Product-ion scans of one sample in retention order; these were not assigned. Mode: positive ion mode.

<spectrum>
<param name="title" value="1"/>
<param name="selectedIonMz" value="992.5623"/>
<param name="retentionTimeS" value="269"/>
<moz>110.073 136.076 169.135 183.146 197.129 211.146 280.165 298.178 325.185 426.232 495.287 572.322 608.377 862.469</moz>
<rel>0.772 0.681 0.891 0.678 1.000 0.564 0.764 0.877 0.659 0.549 0.663 0.560 0.630 0.600</rel>
</spectrum>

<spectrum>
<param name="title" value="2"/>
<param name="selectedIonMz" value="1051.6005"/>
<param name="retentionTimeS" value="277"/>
<moz>136.075 169.135 183.149 198.124 211.144 226.119 268.167 282.182 354.178 367.235 410.242 453.244 584.310 776.469</moz>
<rel>0.266 0.354 0.486 0.317 0.299 1.000 0.300 0.284 0.577 0.482 0.273 0.340 0.281 0.363</rel>
</spectrum>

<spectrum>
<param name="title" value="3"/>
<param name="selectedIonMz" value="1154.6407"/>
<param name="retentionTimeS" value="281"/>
<moz>183.150 211.144 226.119 268.167 318.144 340.164 367.234 410.240 453.244 473.238 523.328 584.306 584.809 889.549</moz>
<rel>0.602 0.742 1.000 0.538 0.335 0.381 0.360 0.338 0.370 0.374 0.303 0.383 0.289 0.350</rel>
</spectrum>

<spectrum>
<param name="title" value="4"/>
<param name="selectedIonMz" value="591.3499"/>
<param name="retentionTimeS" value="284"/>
<moz>91.055 105.070 117.071 191.089 192.092 205.102 233.133 234.136 278.191 279.193 280.194</moz>
<rel>0.032 0.040 0.033 0.025 0.021 0.024 0.189 0.031 1.000 0.194 0.025</rel>
</spectrum>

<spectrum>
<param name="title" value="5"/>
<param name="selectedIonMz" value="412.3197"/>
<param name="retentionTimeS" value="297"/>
<moz>98.096 98.982 105.092 181.080 214.977 249.045 249.117 253.909 253.975 277.064 287.096 356.190 387.296 412.321</moz>
<rel>0.087 0.082 0.086 0.083 0.086 0.070 0.075 0.078 0.101 0.068 0.078 0.076 0.082 1.000</rel>
</spectrum>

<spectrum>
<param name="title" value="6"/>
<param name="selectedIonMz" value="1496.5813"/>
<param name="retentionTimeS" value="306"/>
<moz>183.148 226.121 257.124 268.129 286.136 327.170 339.205 371.228 381.213 399.220 436.254 437.257 572.324 862.480</moz>
<rel>0.605 1.000 0.270 0.542 0.333 0.268 0.292 0.276 0.276 0.845 0.920 0.270 0.274 0.270</rel>
</spectrum>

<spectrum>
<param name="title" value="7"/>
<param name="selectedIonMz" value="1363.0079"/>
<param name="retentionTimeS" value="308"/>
<moz>136.077 169.098 183.150 211.145 226.121 233.130 268.166 345.194 367.236 410.243 578.299 682.364 683.372 1335.669</moz>
<rel>0.429 0.434 0.604 0.494 1.000 0.855 0.491 0.416 0.685 0.395 0.535 0.582 0.457 0.434</rel>
</spectrum>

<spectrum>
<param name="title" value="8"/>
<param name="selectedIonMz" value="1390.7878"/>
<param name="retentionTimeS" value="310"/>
<moz>183.149 211.144 226.119 244.166 268.166 367.234 460.221 566.330 578.296 682.364 736.368 737.365 1363.725 1364.739</moz>
<rel>0.492 0.479 0.876 0.532 0.749 0.683 0.537 0.463 0.535 0.457 0.647 0.500 1.000 0.503</rel>
</spectrum>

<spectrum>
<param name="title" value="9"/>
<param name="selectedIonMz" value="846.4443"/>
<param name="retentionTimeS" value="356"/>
<moz>111.043 119.086 120.089 129.054 133.065 135.081 136.085 147.066 281.139 282.142 415.212 416.216 417.218 437.194</moz>
<rel>0.034 1.000 0.128 0.056 0.035 0.554 0.041 0.062 0.291 0.048 0.731 0.235 0.037 0.290</rel>
</spectrum>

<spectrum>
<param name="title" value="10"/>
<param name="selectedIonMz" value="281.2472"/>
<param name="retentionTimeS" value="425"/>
<moz>97.105 98.974 107.085 109.108 121.024 123.050 131.089 145.069 149.025 150.031 151.039 153.124 161.069 206.109</moz>
<rel>0.118 0.098 0.100 0.104 0.166 0.118 0.097 0.103 1.000 0.265 0.117 0.097 0.101 0.105</rel>
</spectrum>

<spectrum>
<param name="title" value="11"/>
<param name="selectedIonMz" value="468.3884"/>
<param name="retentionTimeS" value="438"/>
<moz>89.059 113.137 133.087 134.087 151.112 158.083 172.099 177.114 183.103 240.912 283.172 284.195 354.141 363.142</moz>
<rel>0.578 0.135 1.000 0.225 0.137 0.141 0.171 0.266 0.145 0.123 0.525 0.276 0.133 0.133</rel>
</spectrum>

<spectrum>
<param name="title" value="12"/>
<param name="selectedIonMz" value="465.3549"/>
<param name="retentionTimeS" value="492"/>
<moz>88.982 91.968 123.050 133.104 136.123 161.016 171.137 189.008 189.027 213.050 284.248 323.223 328.231 465.355</moz>
<rel>0.080 0.094 0.088 0.094 0.088 0.081 0.085 0.078 0.079 0.081 0.081 0.079 0.085 1.000</rel>
</spectrum>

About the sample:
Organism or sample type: Homo sapiens
MS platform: maXis
Material: breast milk
Method: RPLC positive mode, maXis impact HD
Dataset: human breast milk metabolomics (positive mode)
